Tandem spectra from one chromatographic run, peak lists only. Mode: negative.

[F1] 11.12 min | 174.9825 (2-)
strong (>30%): 71.013 87.008 115.002
medium (5-30%): 59.013
weak (<5%): 72.992 73.028 85.028

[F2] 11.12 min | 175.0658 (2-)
strong (>30%): 87.008 115.002
medium (5-30%): 59.013 71.013
weak (<5%): 72.992 73.028 85.028

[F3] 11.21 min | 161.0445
strong (>30%): 57.033 99.044 101.023 161.045
medium (5-30%): 59.013
weak (<5%): 157.130

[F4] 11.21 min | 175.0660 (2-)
strong (>30%): 87.008 115.003
medium (5-30%): 59.013 71.013
weak (<5%): 72.992 73.028 85.028

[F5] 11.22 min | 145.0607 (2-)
strong (>30%): 84.044 109.039 127.050 128.034 145.061
medium (5-30%): 51.053 55.451 58.029 72.008 74.023 78.293 82.029 101.071 107.024 123.942 125.035

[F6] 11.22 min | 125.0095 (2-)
strong (>30%): 79.956 80.956 125.010

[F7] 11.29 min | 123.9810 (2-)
strong (>30%): 79.956
weak (<5%): 106.980

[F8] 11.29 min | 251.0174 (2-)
strong (>30%): 124.006 126.002
medium (5-30%): 79.956 81.952 218.529
weak (<5%): 81.960 125.009

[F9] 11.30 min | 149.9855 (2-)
strong (>30%): 149.986
medium (5-30%): 51.936 62.681 88.390 100.563 131.330 157.130
weak (<5%): 54.821 78.295 95.581 147.073

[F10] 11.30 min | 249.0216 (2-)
strong (>30%): 124.006
medium (5-30%): 79.956

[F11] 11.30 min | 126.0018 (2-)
strong (>30%): 81.952 126.002
medium (5-30%): 81.960
weak (<5%): 108.976

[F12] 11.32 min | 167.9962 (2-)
strong (>30%): 79.956 124.006

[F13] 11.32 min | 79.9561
strong (>30%): 79.956
weak (<5%): 56.370

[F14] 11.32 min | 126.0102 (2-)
strong (>30%): 81.952
medium (5-30%): 81.960
weak (<5%): 108.976

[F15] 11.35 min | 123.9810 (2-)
strong (>30%): 79.956
weak (<5%): 106.980

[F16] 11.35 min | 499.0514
strong (>30%): 124.006 249.022
medium (5-30%): 79.956 211.956 374.037

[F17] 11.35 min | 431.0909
strong (>30%): 79.956 124.006 306.077
medium (5-30%): 128.034 143.045 160.006 254.079 272.089
weak (<5%): 74.023 179.045 210.087 216.767 288.065

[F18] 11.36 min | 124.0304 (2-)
strong (>30%): 79.956

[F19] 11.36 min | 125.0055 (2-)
strong (>30%): 79.956
medium (5-30%): 80.956

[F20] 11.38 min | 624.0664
strong (>30%): 124.006 249.022 499.051
medium (5-30%): 79.956 374.037

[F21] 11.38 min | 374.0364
strong (>30%): 124.006
medium (5-30%): 79.956 249.023
weak (<5%): 88.060 106.921 248.999

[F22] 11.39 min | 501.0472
strong (>30%): 124.006 249.022 251.018
medium (5-30%): 79.956 126.002 376.030
weak (<5%): 81.952 126.011 279.336 374.037 491.513 501.044

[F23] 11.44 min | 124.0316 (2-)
strong (>30%): 79.956
weak (<5%): 64.969 106.979

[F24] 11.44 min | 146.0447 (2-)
strong (>30%): 102.055 128.034 146.045
medium (5-30%): 110.043 128.054 129.038
weak (<5%): 95.489

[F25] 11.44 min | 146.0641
strong (>30%): 102.055 128.034
medium (5-30%): 110.043 128.054 129.037 146.065
weak (<5%): 74.024 83.090 84.044 85.048 125.970 142.044

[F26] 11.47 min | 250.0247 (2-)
strong (>30%): 79.956 124.006 125.011
medium (5-30%): 80.955 214.514
weak (<5%): 74.085 115.445 124.902 214.539

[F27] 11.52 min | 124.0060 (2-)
strong (>30%): 79.956 124.006
weak (<5%): 106.980

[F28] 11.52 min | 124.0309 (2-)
strong (>30%): 79.956

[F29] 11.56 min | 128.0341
strong (>30%): 128.034
medium (5-30%): 82.029 96.328 100.562

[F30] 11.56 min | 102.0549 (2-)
strong (>30%): 102.055
medium (5-30%): 52.849 58.202 79.750 91.831 106.484

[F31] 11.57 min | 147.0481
strong (>30%): 103.058 129.038 147.049
medium (5-30%): 59.013 102.055

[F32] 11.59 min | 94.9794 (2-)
strong (>30%): 76.969
medium (5-30%): 94.979

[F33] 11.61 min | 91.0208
strong (>30%): 74.990
medium (5-30%): 59.966 91.021
weak (<5%): 75.961

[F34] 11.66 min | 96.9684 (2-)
strong (>30%): 78.958
medium (5-30%): 96.968

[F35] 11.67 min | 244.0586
strong (>30%): 60.992 78.958 96.968
medium (5-30%): 95.961 122.984 152.011
weak (<5%): 123.993

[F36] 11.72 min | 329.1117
strong (>30%): 146.045
medium (5-30%): 102.055 128.034 213.073

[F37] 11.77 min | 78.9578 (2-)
strong (>30%): 78.958
weak (<5%): 61.797 62.963

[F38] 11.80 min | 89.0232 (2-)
strong (>30%): 89.023
medium (5-30%): 61.720 61.911 69.835 96.344 100.565 102.848

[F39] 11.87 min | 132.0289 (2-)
strong (>30%): 88.039 132.029
medium (5-30%): 71.013 115.003
weak (<5%): 72.008 114.018

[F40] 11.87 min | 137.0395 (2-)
strong (>30%): 92.046 119.016 137.040
medium (5-30%): 52.247 58.149 66.922 74.023 88.352 96.769 128.493

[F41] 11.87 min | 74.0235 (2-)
strong (>30%): 74.024
weak (<5%): 67.537

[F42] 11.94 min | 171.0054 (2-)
strong (>30%): 78.958
medium (5-30%): 171.006
weak (<5%): 96.968

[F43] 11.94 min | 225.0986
strong (>30%): 110.071 154.061 225.099
medium (5-30%): 58.029 80.037 81.045 88.039 93.045 163.098 215.178
weak (<5%): 68.891 122.022 127.050 133.888 161.083 181.109

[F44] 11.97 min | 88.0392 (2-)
strong (>30%): 88.039
medium (5-30%): 56.620 59.796 84.127
weak (<5%): 71.426 73.884

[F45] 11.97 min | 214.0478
strong (>30%): 78.958 140.011 214.048
medium (5-30%): 152.995

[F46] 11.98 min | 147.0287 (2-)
strong (>30%): 50.153 53.413 55.881 58.688 59.013 85.029 87.007 96.084 97.553 97.659 100.267 163.829

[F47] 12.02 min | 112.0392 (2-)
strong (>30%): 68.049
medium (5-30%): 50.458 67.714

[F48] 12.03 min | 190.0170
strong (>30%): 112.039
medium (5-30%): 68.049
weak (<5%): 80.462 84.044 127.296 128.356 140.387

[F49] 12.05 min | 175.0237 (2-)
strong (>30%): 87.008 115.003 175.024
medium (5-30%): 59.013 71.013 88.039
weak (<5%): 60.665 72.992 73.028 74.473 78.291 89.042 115.440 131.054 133.884 160.894

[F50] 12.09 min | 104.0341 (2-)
strong (>30%): 72.008 74.024 104.034
weak (<5%): 50.217 87.409

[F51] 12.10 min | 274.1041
strong (>30%): 128.034 145.061 238.082 256.094
medium (5-30%): 84.044 127.050 194.093 216.202 274.104
weak (<5%): 58.029 78.958 82.029 109.039 212.102 216.177 237.078

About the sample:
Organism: Mus musculus
Acquired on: Thermo Q Exactive HF hybrid Orbitrap
Preparation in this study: Retinas (six pooled per replicate) bead-homogenized, extracted with 80% methanol, dried, reconstituted in water; HILIC (SeQuant ZIC-pHILIC) LC-MS/MS on Q Exactive HF Orbitrap.
This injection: method: HILIC; SeQuant ZIC-pHILIC (150 x 2.1mm, 5um); time: postnatal day 10; health: normal control; extract: 80% methanol; material: Retina; strain: C57BL/6J; treatment: vehicle (PBS)
Data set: Postnatal hyperglycemia alters amino acid profile in retinas
Accession: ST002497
